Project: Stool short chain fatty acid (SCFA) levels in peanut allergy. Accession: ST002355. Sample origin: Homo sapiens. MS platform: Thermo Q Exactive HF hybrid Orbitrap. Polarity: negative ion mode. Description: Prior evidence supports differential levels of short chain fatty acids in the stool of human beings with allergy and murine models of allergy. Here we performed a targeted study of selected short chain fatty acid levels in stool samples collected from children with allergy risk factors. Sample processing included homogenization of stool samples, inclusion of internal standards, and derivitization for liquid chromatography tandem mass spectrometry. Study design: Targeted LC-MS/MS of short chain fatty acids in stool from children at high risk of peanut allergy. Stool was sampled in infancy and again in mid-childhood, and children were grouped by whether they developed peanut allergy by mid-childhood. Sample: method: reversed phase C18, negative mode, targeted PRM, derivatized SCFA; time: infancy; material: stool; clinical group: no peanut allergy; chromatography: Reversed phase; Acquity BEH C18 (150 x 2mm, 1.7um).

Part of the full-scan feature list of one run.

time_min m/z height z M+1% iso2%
6.33 286.0949 1.6e4 - - -
6.33 272.0902 1.6e4 - - -
6.33 276.0740 1.5e4 - - -
6.33 222.0783 1.5e4 - - -
6.33 183.0881 1.4e4 - - -
6.33 211.0469 1.3e4 - - -
6.33 258.1109 1.3e4 - - -
6.33 268.1054 1.3e4 - - -
6.33 304.1054 1.2e4 - - -
6.33 279.0848 1.2e4 - - -
6.33 288.1217 1.2e4 - - -
6.33 241.0499 1.1e4 - - -
6.33 215.0338 1.0e4 - - -
6.34 199.0388 1.5e4 - - -
6.34 308.0999 1.2e4 - - -
6.34 266.1162 1.1e4 - - -
6.34 261.1345 1.1e4 - - -
6.34 309.8703 1.0e4 - - -
6.34 206.0567 4.2e4 - - -
6.34 267.1102 1.5e4 - - -
6.34 162.0494 1.5e4 - - -
6.34 209.1040 1.4e4 - - -
6.34 211.0620 1.4e4 - - -
6.34 275.1264 1.2e4 - - -
6.34 279.1002 1.2e4 - - -
6.34 304.1166 1.2e4 - - -
6.34 241.0104 1.2e4 - - -
6.34 190.8878 1.1e4 - - -
6.34 240.9286 1.1e4 - - -
6.34 236.9264 2.7e4 - - -
6.34 154.0137 1.5e4 - - -
6.34 160.8919 1.2e4 - - -
6.35 182.9210 2.9e4 - - -
6.35 252.9163 1.2e4 - - -
6.35 187.9282 1.1e4 - - -
6.35 174.9967 1.0e4 - - -
6.35 321.1144 2.0e4 - - -
6.36 252.9036 1.0e4 - - -
6.37 161.0557 1.1e4 - - -
6.37 156.8944 1.0e4 - - -
6.38 237.8880 1.1e4 - - -
6.38 201.8016 1.0e4 - - -
6.39 322.8870 1.0e4 - - -
6.39 164.8353 1.3e4 - - -
6.39 178.0808 1.3e4 - - -
6.39 188.0653 1.2e4 - - -
6.40 254.0793 1.5e4 - - -
6.40 339.1325 1.3e4 - - -
6.40 221.0789 1.2e4 - - -
6.40 331.1164 1.2e4 - - -
6.40 199.0468 1.1e4 - - -
6.40 238.0581 1.0e4 - - -
6.40 299.0901 1.0e4 - - -
6.40 331.9328 1.3e4 - - -
6.40 163.9406 1.1e4 - - -
6.40 237.8975 1.1e4 - - -
6.41 167.0647 1.3e4 - - -
6.41 284.0903 1.8e4 - - -
6.41 317.1006 1.7e4 - - -
6.41 286.0949 1.6e4 - - -
6.41 288.1216 1.6e4 - - -
6.41 325.1170 1.6e4 - - -
6.41 304.1054 1.5e4 - - -
6.41 308.1001 1.5e4 - - -
6.41 281.1158 1.5e4 - - -
6.41 241.0500 1.5e4 - - -
6.41 194.0930 1.4e4 - - -
6.41 240.1001 1.3e4 - - -
6.41 307.1163 1.3e4 - - -
6.41 180.0601 1.2e4 - - -
6.41 153.9324 9.9e3 - - -
6.42 209.9265 9.9e3 - - -
6.42 181.0515 1.8e4 - - -
6.42 314.1011 1.8e4 - - -
6.42 275.1265 1.8e4 - - -
6.42 252.0893 1.8e4 - - -
6.42 313.1059 1.8e4 - - -
6.42 299.1264 1.8e4 - - -
6.42 269.0895 1.8e4 - - -
6.42 319.1162 1.7e4 - - -
6.42 272.0794 1.6e4 - - -
6.42 211.0469 1.6e4 - - -
6.42 263.0788 1.6e4 - - -
6.42 265.0846 1.6e4 - - -
6.42 227.0936 1.5e4 - - -
6.42 267.1102 1.4e4 - - -
6.42 330.1323 1.4e4 - - -
6.42 172.0715 1.4e4 - - -
6.42 153.0490 1.4e4 - - -
6.42 313.1169 1.4e4 - - -
6.42 296.1002 1.4e4 - - -
6.42 282.0846 1.3e4 - - -
6.42 206.0759 1.2e4 - - -
6.42 242.0789 1.2e4 - - -
6.42 171.0306 1.2e4 - - -
6.42 187.0387 1.1e4 - - -
6.42 154.9228 1.7e4 - - -
6.42 252.9163 1.2e4 - - -
6.43 164.8353 1.2e4 - - -
6.43 384.9358 1.2e4 - - -
6.44 152.9775 1.1e4 - - -
6.44 192.0602 1.1e4 - - -
6.45 261.0995 1.4e4 - - -
6.45 163.0255 1.4e4 - - -
6.45 197.0579 1.4e4 - - -
6.45 194.0759 1.3e4 - - -
6.45 184.0358 1.1e4 - - -
6.45 244.1204 1.1e4 - - -
6.45 224.0576 1.0e4 - - -
6.45 308.0999 1.0e4 - - -
6.45 178.0251 9.9e3 - - -
6.45 292.8726 1.4e4 - - -
6.45 243.9469 1.4e4 - - -
6.45 188.0654 1.4e4 - - -
6.45 190.8878 1.1e4 - - -
6.46 187.9283 1.2e4 - - -
6.46 175.0254 1.3e4 - - -
6.46 156.9150 1.2e4 - - -
6.46 176.9514 1.1e4 - - -
6.47 184.9181 1.3e4 - - -
6.47 209.9350 1.2e4 - - -
6.47 156.8944 1.1e4 - - -
6.47 172.9406 1.1e4 - - -
6.47 240.9286 1.0e4 - - -
6.47 309.8702 1.0e4 - - -
6.47 294.1289 3.0e4 - - -
6.47 291.1101 3.3e4 - - -
6.47 252.9034 9.9e3 - - -
6.48 201.8016 1.1e4 - - -
6.48 307.1163 1.5e4 - - -
6.48 151.0252 1.4e4 - - -
6.48 266.1162 1.3e4 - - -
6.48 227.0937 1.2e4 - - -
6.48 339.1326 1.2e4 - - -
6.49 296.0894 1.9e4 - - -
6.49 349.9376 1.2e4 - - -
6.49 210.9401 1.2e4 - - -
6.50 241.0730 1.5e4 - - -
6.50 251.1051 1.5e4 - - -
6.50 317.1006 1.4e4 - - -
6.50 268.1054 1.4e4 - - -
6.50 208.0625 1.2e4 - - -
6.50 288.1217 1.1e4 - - -
6.50 304.1054 1.1e4 - - -
6.50 291.8838 1.0e4 - - -
6.50 174.9144 1.2e4 - - -
6.50 182.0928 1.0e4 - - -
6.51 275.1265 1.1e4 - - -
6.51 194.0453 1.2e4 - - -
6.51 194.9881 1.0e4 - - -
6.52 254.9170 1.1e4 - - -
6.52 229.9370 1.5e4 - - -
6.53 266.8827 1.1e4 - - -
6.53 164.8353 1.1e4 - - -
6.53 240.0739 1.1e4 - - -
6.53 174.9964 1.1e4 - - -
6.53 234.1579 9.9e3 - - -
6.53 172.0720 1.4e4 - - -
6.53 228.0523 1.1e4 - - -
6.53 159.8930 1.0e4 - - -
6.54 163.8966 1.7e4 - - -
6.55 201.8016 1.1e4 - - -
6.55 217.0920 9.8e3 - - -
6.56 331.9327 1.0e4 - - -
6.56 353.8963 2.3e4 - - -
6.56 272.0903 1.8e4 - - -
6.56 288.1104 1.7e4 - - -
6.56 308.1268 1.4e4 - - -
6.56 294.1212 1.3e4 - - -
6.56 172.0705 1.3e4 - - -
6.56 304.1054 1.3e4 - - -
6.56 337.1168 1.2e4 - - -
6.57 187.0733 2.2e4 - - -
6.57 197.0828 2.0e4 - - -
6.57 243.0887 2.0e4 - - -
6.57 211.0622 1.9e4 - - -
6.57 281.1158 1.9e4 - - -
6.57 162.0495 1.9e4 - - -
6.57 309.1220 1.8e4 - - -
6.57 272.1155 1.7e4 - - -
6.57 295.1060 1.7e4 - - -
6.57 194.0930 1.7e4 - - -
6.57 299.0900 1.7e4 - - -
6.57 188.0654 1.6e4 - - -
6.57 171.0403 1.6e4 - - -
6.57 284.1268 1.6e4 - - -
6.57 171.0305 1.6e4 - - -
6.57 268.1055 1.6e4 - - -
6.57 339.1326 1.6e4 - - -
6.57 275.1265 1.6e4 - - -
6.57 307.1163 1.6e4 - - -
6.57 293.1007 1.6e4 - - -
6.57 161.0546 1.6e4 - - -
6.57 260.0903 1.5e4 - - -
6.57 279.1002 1.5e4 - - -
6.57 174.0499 1.5e4 - - -
6.57 205.0840 1.5e4 - - -
6.57 245.0681 1.5e4 - - -
6.57 184.0510 1.5e4 - - -
6.57 187.0812 1.4e4 - - -
6.57 163.0259 1.4e4 - - -
6.57 266.1162 1.4e4 - - -
6.57 211.0469 1.4e4 - - -
6.57 325.1169 1.4e4 - - -
6.57 251.9953 1.4e4 - - -
6.57 330.1323 1.4e4 - - -
6.57 283.1058 1.3e4 - - -
6.57 192.0602 1.2e4 - - -
6.57 180.0520 1.2e4 - - -
6.57 267.1101 1.2e4 - - -
6.57 152.9775 1.1e4 - - -
6.58 187.0386 1.3e4 - - -
6.58 182.9209 1.8e4 - - -
6.58 209.9350 1.5e4 - - -
6.58 153.0490 1.3e4 - - -
6.58 269.0895 1.3e4 - - -
6.58 214.1095 1.2e4 - - -
6.58 255.1102 1.2e4 - - -
6.58 291.0849 1.1e4 - - -
6.60 215.1048 1.7e4 - - -
6.60 272.0793 1.6e4 - - -
6.60 179.0648 1.6e4 - - -
6.60 180.0602 1.3e4 - - -
6.60 297.1219 1.3e4 - - -
6.60 254.0794 1.2e4 - - -
6.60 265.0845 1.5e4 - - -
6.60 240.1002 1.2e4 - - -
6.60 266.1162 1.6e4 - - -
6.60 195.0671 1.3e4 - - -
6.60 240.0738 1.3e4 - - -
6.60 314.1375 1.3e4 - - -
6.60 213.0629 1.2e4 - - -
6.60 173.0655 1.1e4 - - -
6.61 242.0789 1.4e4 - - -
6.61 244.1204 1.1e4 - - -
6.62 292.0579 1.6e4 - - -
6.62 201.8017 1.3e4 - - -
6.62 164.8353 1.3e4 - - -
6.62 243.9469 1.3e4 - - -
6.62 237.8880 1.2e4 - - -
6.63 182.9210 2.2e4 - - -
6.63 174.9963 1.2e4 - - -
6.63 176.9514 1.1e4 - - -
6.63 196.9214 1.0e4 - - -
6.64 208.0625 1.4e4 - - -
6.64 275.1265 1.4e4 - - -
6.65 221.0790 1.2e4 - - -
6.65 349.9377 1.2e4 - - -
6.65 171.8313 1.1e4 - - -
6.65 240.9287 1.4e4 - - -
6.66 248.0677 1.5e4 - - -
6.67 332.0504 4.2e4 - - -
6.67 182.9209 2.7e4 - - -
6.67 300.0394 1.8e4 - - -
6.67 327.0585 1.4e4 - - -
6.67 197.9226 3.3e4 - - -
6.67 215.0338 1.3e4 - - -
6.67 199.0468 1.0e4 - - -
6.67 190.8879 9.9e3 - - -
6.67 216.9369 2.2e4 - - -
6.67 172.8672 1.1e4 - - -
6.68 272.1156 1.4e4 - - -
6.68 197.0578 1.3e4 - - -
6.68 227.7936 1.2e4 - - -
6.68 165.0185 1.1e4 - - -
6.68 194.9881 1.1e4 - - -
6.68 210.9402 9.9e3 - - -
6.68 220.0725 3.3e4 - - -
6.68 319.1162 1.7e4 - - -
6.68 187.0727 1.7e4 - - -
6.68 211.0622 1.5e4 - - -
6.68 314.1011 1.4e4 - - -
6.68 261.0742 1.1e4 - - -
6.69 161.0349 1.9e4 - - -
6.69 288.1105 1.8e4 - - -
6.69 330.1323 1.6e4 - - -
6.69 175.0254 1.4e4 - - -
6.69 165.0298 1.4e4 - - -
6.69 227.0937 1.4e4 - - -
6.69 192.0603 1.3e4 - - -
6.69 340.1166 1.2e4 - - -
6.69 211.0470 1.2e4 - - -
6.69 213.0628 1.2e4 - - -
6.69 189.9233 1.6e4 - - -
6.69 199.9208 1.5e4 - - -
6.69 241.0104 1.3e4 - - -
6.70 252.0892 1.9e4 - - -
6.70 162.0495 1.5e4 - - -
6.70 179.0649 1.4e4 - - -
6.70 306.1112 1.2e4 - - -
6.70 326.1375 1.2e4 - - -
6.70 174.9144 1.1e4 - - -
6.70 252.9164 1.1e4 - - -
6.70 186.0437 1.2e4 - - -
6.70 217.0920 1.1e4 - - -
6.72 206.0568 4.1e4 - - -
6.72 254.0898 1.8e4 - - -
6.72 187.0722 1.6e4 - - -
6.72 313.1058 1.6e4 - - -
6.72 325.1171 1.6e4 - - -
6.72 304.1054 1.5e4 - - -
6.72 221.0791 1.3e4 - - -
6.72 313.1170 1.3e4 - - -
6.72 208.0625 1.3e4 - - -
6.72 342.1323 1.2e4 - - -
6.72 163.0255 1.5e4 - - -
6.72 288.1216 1.3e4 - - -
6.72 242.0790 1.3e4 - - -
6.73 228.0989 1.4e4 - - -
6.73 240.0739 1.3e4 - - -
6.73 282.0846 1.2e4 - - -
6.73 292.0957 1.1e4 - - -
6.73 291.8838 1.0e4 - - -
6.74 279.1002 2.0e4 - - -
6.74 162.0495 1.9e4 - - -
6.74 290.0898 1.8e4 - - -
6.74 265.0846 1.7e4 - - -
6.74 194.0930 1.7e4 - - -
6.74 161.0549 1.7e4 - - -
6.74 214.1095 1.7e4 - - -
6.74 206.0760 1.6e4 - - -
6.74 171.0403 1.5e4 - - -
6.74 171.9571 1.5e4 - - -
6.74 331.1164 1.4e4 - - -
6.74 261.0995 1.4e4 - - -
6.74 261.0742 1.4e4 - - -
6.74 153.0490 1.3e4 - - -
6.74 187.0386 1.3e4 - - -
6.74 245.0682 1.3e4 - - -
6.74 224.0576 1.2e4 - - -
6.74 249.1106 1.1e4 - - -
6.74 199.0468 1.1e4 - - -
6.74 249.0895 1.3e4 - - -
6.74 160.9819 1.1e4 - - -
6.75 492.1816 3.0e4 - - -
6.75 163.8966 1.7e4 - - -
6.75 251.0867 1.7e4 - - -
6.75 243.9469 1.5e4 - - -
6.75 261.8511 1.5e4 - - -
6.75 201.8017 1.1e4 - - -
6.75 183.0881 1.5e4 - - -
6.75 286.0603 1.3e4 - - -
6.76 246.0633 1.7e4 - - -
6.76 268.1055 1.4e4 - - -
6.76 259.8163 1.2e4 - - -
6.77 205.0840 1.7e4 - - -
6.77 173.0655 1.6e4 - - -
6.77 171.0306 1.6e4 - - -
6.77 227.0937 1.3e4 - - -
6.77 186.0436 1.3e4 - - -
6.77 174.9144 1.1e4 - - -
6.78 182.9211 2.5e4 - - -
6.78 248.8999 1.6e4 - - -
6.78 241.0105 1.2e4 - - -
6.78 240.9287 1.1e4 - - -
6.78 203.8440 1.1e4 - - -
6.78 261.0743 1.7e4 - - -
6.78 167.0648 1.6e4 - - -
6.78 202.1094 1.3e4 - - -
6.78 172.0721 1.1e4 - - -
6.78 238.0832 3.8e4 - - -
6.78 384.9359 1.1e4 - - -
6.78 190.8878 1.0e4 - - -
6.79 316.0941 3.8e4 - - -
6.79 156.9150 1.3e4 - - -
6.80 258.1110 1.7e4 - - -
6.80 337.1166 1.5e4 - - -
6.80 199.0388 1.5e4 - - -
6.80 163.0255 1.5e4 - - -
6.80 156.0770 1.3e4 - - -
6.80 163.9405 1.3e4 - - -
6.81 362.0999 4.1e4 - - -
6.81 209.0791 1.5e4 - - -
6.81 174.9967 1.2e4 - - -
6.82 299.1152 2.2e4 - - -
6.82 211.0463 2.2e4 - - -
6.82 178.0808 1.8e4 - - -
6.82 161.0549 1.5e4 - - -
6.82 182.0929 1.4e4 - - -
6.82 208.0626 1.4e4 - - -
6.82 194.0930 1.3e4 - - -
6.82 171.9571 1.3e4 - - -
6.82 216.8299 1.3e4 - - -
6.82 209.1040 1.2e4 - - -
6.82 212.0938 4.2e4 - - -
6.82 187.0729 2.1e4 - - -
6.82 238.0734 2.0e4 - - -
6.82 272.0794 1.7e4 - - -
6.82 325.1170 1.7e4 - - -
6.82 324.1217 1.7e4 - - -
6.82 268.0844 1.7e4 - - -
6.82 308.1268 1.7e4 - - -
6.82 246.0633 1.6e4 - - -
6.82 252.1104 1.6e4 - - -
6.82 175.0254 1.5e4 - - -
6.82 279.1001 1.4e4 - - -
6.82 195.0600 1.4e4 - - -
6.82 194.0759 1.4e4 - - -
6.82 197.0464 1.3e4 - - -
6.82 153.0490 1.3e4 - - -
